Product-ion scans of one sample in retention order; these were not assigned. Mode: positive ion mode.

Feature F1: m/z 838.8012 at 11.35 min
strong (>30%): 226.9524 430.9135 566.8911
medium (5-30%): 158.9645 292.9763 294.9353 362.9321 380.3223 404.9136 498.8978 522.5994 567.8888 634.8723 702.8608 702.9681 703.8674 770.8495 836.6277

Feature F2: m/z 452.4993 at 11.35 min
strong (>30%): 95.0880 129.9857 187.0337 226.9458 246.0735 259.2925 261.0098 274.9686 301.1799 325.3636 345.3288 353.2584 393.2060 397.0313 413.2635 419.2587 420.0700 425.0404

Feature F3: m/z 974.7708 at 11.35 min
strong (>30%): 226.9497
medium (5-30%): 159.9728 227.9634 281.0641 294.9367 362.9262 430.9165 525.2966 555.3954 566.8937 567.8935 583.9017 634.8675 702.8551 744.4078 770.8401 838.8407 972.5988

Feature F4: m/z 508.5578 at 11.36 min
strong (>30%): 94.0892 133.9820 177.1175 204.8978 226.9522 246.9796 256.2591 257.3040 266.9591 284.2961 326.3463 371.1613 414.8003 439.1609 441.2861 471.7028 505.3105 505.5175

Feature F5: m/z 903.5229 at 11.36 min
strong (>30%): 226.9508 521.2520 538.2553 565.2391 625.2645 702.8656
medium (5-30%): 294.9336 362.9283 503.2327 520.2383 539.2562 581.2683 606.2493 607.2579 626.2674 662.2834 732.6500 770.8626

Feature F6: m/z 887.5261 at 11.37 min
strong (>30%): 591.2551 592.2597 609.2676 610.2697 883.6593 884.6498
medium (5-30%): 226.9554 362.9213 494.5664 531.2374 533.2576 549.2460 551.2585 593.2604 608.2615 611.2754 869.5500 884.5947

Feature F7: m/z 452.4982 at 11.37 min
strong (>30%): 216.9285 229.2662 240.9061 248.9978 254.2895 256.3016 261.0258 385.4350 387.2030 408.2963 408.4532 410.0031 413.2517 414.2776 418.0654 450.1322 450.2884 450.4700

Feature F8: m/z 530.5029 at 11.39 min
strong (>30%): 226.9505
medium (5-30%): 158.9664 174.9498 184.8925 236.9105 294.9406 363.9269 390.9638 430.9241 455.3132 481.3471 487.9803 497.3535 525.6388 526.8257 528.2903 528.5390 528.8210

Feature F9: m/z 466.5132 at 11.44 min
strong (>30%): 158.9703 226.9575 242.2941 243.2883 464.5197
medium (5-30%): 197.9703 209.1853 214.2527 304.8392 350.6537 354.9898 372.6895 410.1861 429.7981 463.7357 463.7864 464.2797 464.3983

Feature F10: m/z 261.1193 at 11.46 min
strong (>30%): 55.9019 133.0646 145.0972 178.9938 188.9820 259.1129 259.1580 259.2894

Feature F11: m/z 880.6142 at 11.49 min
strong (>30%): 136.0538 214.9684 216.9665 226.9503 301.1726 362.9220 430.9167 638.6531
medium (5-30%): 244.9955 371.1601 371.8199 447.9094 466.5327 494.5633 503.2984 639.6622 850.4731 864.2601

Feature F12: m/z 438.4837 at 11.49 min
strong (>30%): 97.1051 216.9254 264.3122 267.1898 272.1441 295.2171 300.0960 300.9689 301.1767 312.1709 324.9863 371.1627 384.3961 395.2603 410.3189 423.3143

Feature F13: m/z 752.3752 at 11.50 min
strong (>30%): 709.3771 710.3822 711.3730
medium (5-30%): 158.9620 226.9509 454.8604 494.5558 495.5659 569.0410 693.3425 694.3487 696.3673 712.3785 713.4100 748.8479 749.4751 749.5447 750.5017

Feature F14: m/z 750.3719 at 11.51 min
strong (>30%): 709.3789 710.3846 711.3780 712.3805
medium (5-30%): 226.9490 447.9059 476.9388 494.5730 685.6910 686.6429 693.3540 713.3798 746.8430 746.9208 747.5143 747.7212 747.8442 748.8540

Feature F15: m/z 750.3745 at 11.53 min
strong (>30%): 709.3813 710.3834 711.3799
medium (5-30%): 158.9657 226.9510 362.9267 712.3825 713.3993 746.8536 747.8498
weak (<5%): 431.9154 447.9018 466.5397 467.5376 566.8792 683.4560 695.3487 748.8525

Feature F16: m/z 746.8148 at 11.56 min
strong (>30%): 709.3792 710.3893
medium (5-30%): 200.9520 226.9491 430.9161 693.3585 711.3810 744.8259
weak (<5%): 153.1382 235.1326 439.1382 474.9337 494.5873 653.3214 675.9868 742.8244 743.7198 744.1756

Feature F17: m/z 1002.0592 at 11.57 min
strong (>30%): 226.9522 494.5641 495.5642
medium (5-30%): 158.9646 294.9400 362.1340 362.9238 431.9288 463.7801 494.6504 496.5708 514.9133 525.5986 566.8959 702.8688 830.8460 869.5832 897.1815

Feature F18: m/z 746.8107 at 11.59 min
strong (>30%): 709.3804
medium (5-30%): 226.9526 472.9043 710.3834 711.3713 744.8278
weak (<5%): 174.0745 235.1237 241.1752 243.9337 469.9414 494.5558 693.3464 694.3306 694.3710 709.6204 742.7236 744.6188

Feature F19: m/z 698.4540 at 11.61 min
strong (>30%): 158.9654 226.9519 430.9129 566.8901
medium (5-30%): 173.1543 194.0610 217.1196 224.9750 292.9691 294.9344 311.3064 362.9318 423.8974 498.9032 633.3976 634.8596 684.3224 696.0142

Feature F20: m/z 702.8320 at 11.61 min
strong (>30%): 158.9650 226.9532 362.9273 430.9168 698.9886 699.4858
medium (5-30%): 181.2283 273.1638 345.1646 431.9160 498.9057 503.9359 566.8961 669.4628 697.4730 699.6415 699.9913 700.4935

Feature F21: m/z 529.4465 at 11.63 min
strong (>30%): 226.9518 526.3215
medium (5-30%): 146.9831 158.9708 265.9576 298.8437 320.8714 352.8444 362.9264 398.3664 430.9207 448.1598 449.1167 483.5341 526.4162 526.5350 527.3228 527.3542

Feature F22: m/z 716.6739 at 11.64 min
strong (>30%): 226.9526 238.9095 264.2680 292.2170 315.1118 349.1867 352.7957 366.8990 378.9042 388.8488 424.2911 430.9128 447.7765 447.9014 466.5405 511.8973 699.4301 714.6976

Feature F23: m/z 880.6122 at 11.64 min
strong (>30%): 158.9693 199.9802 200.9585 201.1667 226.9196 226.9520 270.9763 313.2105 430.9219 437.2022 494.5609 607.2934 638.6646 639.6674 640.6649 666.6774 877.6857 878.6173

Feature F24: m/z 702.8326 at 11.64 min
strong (>30%): 158.9654 226.9512 362.9291 430.9152 498.9003 698.9850 699.4896
medium (5-30%): 197.9674 226.9885 227.9587 301.2084 426.1501 431.9203 566.8928 669.9656 698.4772 699.9939 700.4899

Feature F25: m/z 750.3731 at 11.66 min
strong (>30%): 709.3827 710.3859 711.3810
medium (5-30%): 653.3193 712.3837 746.8474
weak (<5%): 226.9508 693.3508 694.3568 695.3625 747.8477 748.8484

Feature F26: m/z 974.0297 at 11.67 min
strong (>30%): 226.9524 362.9296 466.5326 467.5345 702.8643
medium (5-30%): 158.9656 294.9363 430.9139 468.5370 483.3580 498.8971 499.8990 566.8887 769.5921 770.8525 838.8482 906.8222 969.7875

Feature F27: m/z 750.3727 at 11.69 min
strong (>30%): 709.3819 710.3872 711.3846
medium (5-30%): 693.3540 712.3853 747.8519
weak (<5%): 653.3160 694.3575 695.3477 710.4827 710.6115 713.3848 746.8445

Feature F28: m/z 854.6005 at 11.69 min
strong (>30%): 158.9666 216.9671 226.9512 227.0010 243.9440 362.9284 442.3154 494.5704 612.6365 613.6413 614.3765 640.6621 718.8220 852.6166
medium (5-30%): 426.2454 512.9254 573.3394 582.8518

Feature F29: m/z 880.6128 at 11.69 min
strong (>30%): 158.9652 226.9523 638.6633
medium (5-30%): 135.0375 172.9584 214.9715 216.9613 217.1085 243.0124 244.9989 265.9665 320.8685 334.9620 446.9061 607.2723 609.8566 639.6600 844.0773

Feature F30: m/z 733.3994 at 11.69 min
strong (>30%): 226.9516 430.9142 691.3868 698.4773
medium (5-30%): 158.9692 159.9685 261.1172 294.9375 362.9223 421.3047 474.2632 512.9299 692.3785 698.9869 699.5024 699.9999 700.5201 730.8114

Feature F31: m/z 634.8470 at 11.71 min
strong (>30%): 158.9639 226.9522 362.9272 430.9140
medium (5-30%): 91.9836 245.1069 249.1426 280.7808 294.9362 294.9613 311.2897 360.9568 363.9393 392.4017 431.9229 484.5400 566.8962 594.8450

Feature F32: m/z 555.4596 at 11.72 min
strong (>30%): 158.9661 226.9512 238.9582 352.8922 420.9150 496.5464 508.5409 509.5462 552.6083 553.3802 553.6104 553.8896
medium (5-30%): 185.9956 216.9258 270.3191 283.3109 497.2562 552.3608

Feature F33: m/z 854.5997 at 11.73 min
strong (>30%): 214.9714 226.9477 612.6359 640.6869
medium (5-30%): 107.0481 351.1691 362.9282 415.3461 430.9115 515.7642 581.9196 640.7474 715.6306 719.8563 778.9216 798.2521 850.6738 851.5580

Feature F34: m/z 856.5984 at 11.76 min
strong (>30%): 854.6353
medium (5-30%): 158.9621 214.9735 216.9659 226.9497 244.9967 336.9366 362.9265 430.9034 466.5251 612.6428 613.6382 717.1371 735.2311 825.0419 853.8105
weak (<5%): 124.1441 667.8233

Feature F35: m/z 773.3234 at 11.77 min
strong (>30%): 226.9538 362.9303 430.9132
medium (5-30%): 147.1174 158.9653 159.9674 238.2013 294.9360 371.1751 401.2608 431.2656 494.5654 498.8980 522.5853 529.0376 566.8837 634.8775 771.4807

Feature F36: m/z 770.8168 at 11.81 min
strong (>30%): 158.9641 226.9520 498.9027 566.8871
medium (5-30%): 240.1931 263.1133 294.9388 297.0666 362.9268 420.4328 430.9189 477.3122 499.9049 549.1141 567.9056 634.8792 636.9218 767.8224

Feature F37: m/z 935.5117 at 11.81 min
strong (>30%): 226.9514 503.2432 607.2564 693.2939
medium (5-30%): 320.8662 362.9265 476.2519 504.2401 522.6024 606.2788 608.2614 634.8748 694.2899 879.2970 932.6909 933.5192 933.5619 933.6823

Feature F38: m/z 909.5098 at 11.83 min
strong (>30%): 226.9513 555.2366 587.2615 631.2542 632.2557 634.8771 770.8499 905.5673 906.6725 907.6739
medium (5-30%): 294.9395 511.2453 537.2245 566.8915 581.2161 664.6792 702.8646 906.5715

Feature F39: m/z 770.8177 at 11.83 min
strong (>30%): 158.9646 226.9522 362.9255 430.9158 498.9003 566.8925 634.8823
medium (5-30%): 252.9650 263.1452 265.2039 301.2086 341.9176 481.5190 494.5896 533.0535 567.9049 704.6136 707.5115

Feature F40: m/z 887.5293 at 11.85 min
strong (>30%): 549.2459 591.2607 592.2672 609.2728 610.2750
medium (5-30%): 515.2472 531.2395 532.2448 548.2394 550.2508 559.2333 560.2331 608.2614 611.2728 869.5515 883.6561 884.6587 885.5892

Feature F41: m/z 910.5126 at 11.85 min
strong (>30%): 226.9510 555.2433 581.2173 582.2199 631.2540 632.2539 906.6703 907.6695 908.6718
medium (5-30%): 343.8889 362.9257 537.2253 538.2183 572.2377 573.2446 587.2632 613.2401 633.2565

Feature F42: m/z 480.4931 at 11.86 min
strong (>30%): 256.2625
medium (5-30%): 102.0903 139.1522 148.9633 186.1806 229.2458 243.1174 254.2928 257.2687 258.2848 312.3266 352.3552 363.9279 396.9690 439.4646 450.2508 477.5066 478.5077

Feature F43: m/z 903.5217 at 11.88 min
strong (>30%): 226.9515 503.2477 522.2639 538.2570 539.2572 565.2468 566.2495 566.8964 607.2593 625.2642 626.2665 631.2518 634.8791 770.8442
medium (5-30%): 294.9384 362.9200 466.5533 702.8676

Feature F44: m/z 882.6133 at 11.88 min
strong (>30%): 549.2543 591.2621 608.2581 609.2704 880.6541
medium (5-30%): 136.0498 158.9640 214.9702 226.9520 531.2404 536.2519 548.2416 550.2375 559.2277 592.2685 607.2869 610.2757 638.6572

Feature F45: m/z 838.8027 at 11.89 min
strong (>30%): 226.9515
medium (5-30%): 156.9819 158.9642 224.9901 242.9282 245.0077 362.9335 384.3860 430.9116 466.5404 498.9042 499.9198 566.8861 567.9061 634.8815 635.8898 702.8621 704.6589

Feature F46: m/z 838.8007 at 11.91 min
strong (>30%): 226.9517 566.8868
medium (5-30%): 158.9644 238.9156 285.1400 294.9393 306.0459 356.3482 362.9276 381.2398 430.9149 498.8986 568.8915 634.8763 634.9446 702.8641 703.8578 787.5656

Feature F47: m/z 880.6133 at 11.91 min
strong (>30%): 158.9617 214.9716 216.9651 226.9510 466.5344 591.2615 638.6535
medium (5-30%): 265.9659 289.1734 301.2119 362.9340 428.8988 501.2326 574.1248 608.8729 639.6677 641.6791 670.1791

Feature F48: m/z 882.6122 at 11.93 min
strong (>30%): 549.2496 591.2596 609.2701 880.6553
medium (5-30%): 216.9698 226.9524 503.2432 521.2531 536.2429 548.2427 550.2593 559.2360 577.2395 592.2611 607.2538 608.2638 610.2702
weak (<5%): 158.9660

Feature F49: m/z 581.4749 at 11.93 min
strong (>30%): 107.9615 226.9557 254.2849 255.2943 268.2883 282.3123 284.3019 296.3272 309.3039 311.9227 366.4226 480.5086 481.5231 520.5742 544.5507 563.3561 578.5933 579.3875

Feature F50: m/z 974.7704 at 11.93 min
strong (>30%): 430.9173 494.5672 495.5699
medium (5-30%): 226.9521 362.9265 466.5327 467.5381 480.5178 496.5728 498.8985 566.8941 702.8652 802.8233 838.8391 906.8246 909.5490 910.5608 971.6523

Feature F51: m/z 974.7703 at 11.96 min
strong (>30%): 226.9494 430.9132 494.5642
medium (5-30%): 295.8946 362.9226 415.2703 466.5349 467.5379 495.5698 498.9059 631.2508 634.8932 838.8272 839.8467 906.8135 909.5502 910.5546 931.5302

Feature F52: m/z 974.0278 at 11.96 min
strong (>30%): 226.9516 362.9231 494.5651 495.5651
medium (5-30%): 158.9662 294.9345 466.5312 467.5308 496.5699 566.8783 593.1914 631.2504 634.8665 770.8598 775.5306 909.5536 910.5541 969.7405

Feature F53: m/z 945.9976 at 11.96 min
strong (>30%): 466.5331
medium (5-30%): 226.9510 362.9297 381.2150 467.5352 468.5436
weak (<5%): 189.1050 226.8707 242.2948 364.9294 368.1299 368.2291 404.9973 441.3046 442.7984 443.4477 742.7789 796.8494

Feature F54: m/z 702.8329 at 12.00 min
strong (>30%): 159.0419 227.0632 363.1037 431.1232 499.1405
medium (5-30%): 295.0843 312.2040 466.7576 494.8035 505.4550 669.7875 686.8542 699.8309 699.9990 700.0848 700.3231 700.7539 700.9559

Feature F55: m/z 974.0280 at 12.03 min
strong (>30%): 227.0056 494.6871 495.6909 909.7647
medium (5-30%): 363.0151 431.0203 467.6522 496.6942 555.3720 581.3611 631.4070 632.4123 839.0364 872.7122 909.8804 910.7786 931.7604 969.9835

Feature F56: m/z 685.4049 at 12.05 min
strong (>30%): 226.9507 682.7169 683.4357 683.7233
medium (5-30%): 119.0928 158.9613 185.1339 214.1535 231.2055 301.3223 411.1859 422.8738 430.9274 544.4020 616.0979 634.8563 671.7461 681.4677

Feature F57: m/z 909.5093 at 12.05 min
strong (>30%): 581.2143 631.2534 632.2546
medium (5-30%): 226.9526 430.9153 537.2248 538.2273 555.2359 556.2401 572.2389 573.2496 582.2188 587.2628 599.2263 613.2431 614.2437 633.2631 906.6692

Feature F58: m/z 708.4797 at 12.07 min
strong (>30%): 439.2015 495.2665 496.2661 551.3290 663.4543
medium (5-30%): 226.9528 301.1718 383.1404 440.2060 497.2713 552.3268 607.3876 608.3951 664.4575 665.4548 704.6548 705.4882 706.0767

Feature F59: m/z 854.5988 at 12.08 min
strong (>30%): 158.9585 189.1368 216.9677 226.9528 612.6355 685.4323 852.6018
medium (5-30%): 190.1606 193.0172 196.1374 226.9913 242.9944 295.0095 309.2534 321.2384 389.8911 524.8416 613.6461

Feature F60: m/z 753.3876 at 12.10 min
strong (>30%): 685.4355 686.4363
medium (5-30%): 523.6023 547.0238 612.6431 687.4386 710.3854 713.3986 748.8303 749.5396 750.5021 751.4828
weak (<5%): 102.1325 526.4934 707.8600 747.8123 748.5308 751.5200

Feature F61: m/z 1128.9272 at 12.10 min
strong (>30%): 466.5356 467.5373
medium (5-30%): 167.7991 188.1107 226.9499 243.9465 244.9203 430.9123 435.2068 437.2268 447.9136 463.2278 465.9814 468.5380 515.8849 685.4260 1127.2291
weak (<5%): 158.9655

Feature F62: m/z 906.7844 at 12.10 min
strong (>30%): 631.2540 632.2559
medium (5-30%): 226.9539 430.9246 537.2321 538.2362 555.2408 556.2456 571.2380 581.2178 582.2220 587.2621 599.2211 613.2429 614.2440 633.2516 634.8777 903.5582

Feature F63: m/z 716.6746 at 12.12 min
strong (>30%): 154.9761 226.9503 320.8641 362.9269 384.7136 417.3182 430.9148 611.4189 651.8567 652.0701 713.5742 714.2176 714.6997 714.7974
medium (5-30%): 384.4014 514.8857 533.0621 652.3243

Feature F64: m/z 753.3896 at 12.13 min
strong (>30%): 685.4374 686.4418
medium (5-30%): 106.9671 120.9897 158.9679 214.0020 221.0846 540.8463 566.9041 684.8486 687.4535 687.5646 688.6493 709.3766 710.3885 711.3842 749.5082 751.5280

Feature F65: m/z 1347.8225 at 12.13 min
strong (>30%): 685.4344 686.4422
medium (5-30%): 295.1122 498.9058 566.8931 687.4408 688.4299 909.5431
weak (<5%): 226.9504 430.9104 432.9306 546.2888 631.3010 666.4694 682.0495 702.8770 822.4127 1089.9230

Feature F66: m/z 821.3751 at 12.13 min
strong (>30%): 685.4371 686.4365
medium (5-30%): 157.0902 158.0959 162.1252 226.9514 252.8749 294.9447 335.2672 343.2212 379.9274 539.2676 678.6961 687.4522 786.0747 799.7557 813.0511 818.5628

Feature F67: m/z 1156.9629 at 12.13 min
strong (>30%): 494.5653 495.5675
medium (5-30%): 226.9552 362.9292 430.9216 447.8984 492.5448 496.5761 498.9026 685.4323 755.4181 838.8544 909.5549 910.5602 1134.0590
weak (<5%): 144.0804 666.9114 776.5126

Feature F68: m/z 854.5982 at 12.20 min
strong (>30%): 216.9664 226.9484 243.9409 283.1499 362.9291 527.2551 612.6419 613.6440 851.6044 852.6084
medium (5-30%): 214.9688 242.9204 354.8986 469.0312 494.5683 522.5998 603.2076 636.5857

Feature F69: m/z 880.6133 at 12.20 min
strong (>30%): 216.9689 217.1079 226.9521 430.9146 548.2441 549.2478 591.2508 607.2504 609.2720 610.2747 666.6922
medium (5-30%): 127.1492 311.9324 405.0137 501.2298 579.2770 638.6584 693.8234

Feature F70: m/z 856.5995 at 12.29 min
strong (>30%): 854.6376
medium (5-30%): 216.9253 226.9516 362.9244 430.9193 466.5356 494.5697 498.9081 522.5931 612.6408 651.8720 702.8650 853.5552 853.6205 853.6573 854.5520 854.9465
weak (<5%): 641.3915

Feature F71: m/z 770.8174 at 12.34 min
strong (>30%): 158.9640 226.9513 430.9111 498.9013
medium (5-30%): 90.9765 291.1384 401.4008 432.9208 469.9276 493.0793 565.7797 566.8824 566.8975 634.8783 702.8664 767.5211 768.7236 768.7667

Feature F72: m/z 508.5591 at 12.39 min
strong (>30%): 226.9485 256.3000 257.2722 279.2661 284.3423 301.1718 301.2186 304.2901 305.9169 313.1786 385.2720 425.1932 437.2403 440.1405 465.9343 467.7747 472.3007 506.5557

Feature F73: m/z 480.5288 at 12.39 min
strong (>30%): 206.9259 211.1614 226.9584 228.2795 292.9998 295.1635 320.1836 331.6730 345.9031 417.0581 437.3351 441.3018 478.3751 478.4953 478.5309

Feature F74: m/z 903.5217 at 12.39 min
strong (>30%): 226.9534 625.2641 631.2523 702.8596
medium (5-30%): 158.9629 362.9307 521.2541 538.2576 555.2421 565.2402 581.2183 607.2617 613.2620 626.2723 627.2731 634.8774 703.8735 770.8462

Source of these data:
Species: Cyanobacteria
MS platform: maXis
Preparation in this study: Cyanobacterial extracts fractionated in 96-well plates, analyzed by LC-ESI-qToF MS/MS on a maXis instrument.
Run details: method: LC-ESI-qToF MS/MS, maXis
Study: Cyanobacteria
Repository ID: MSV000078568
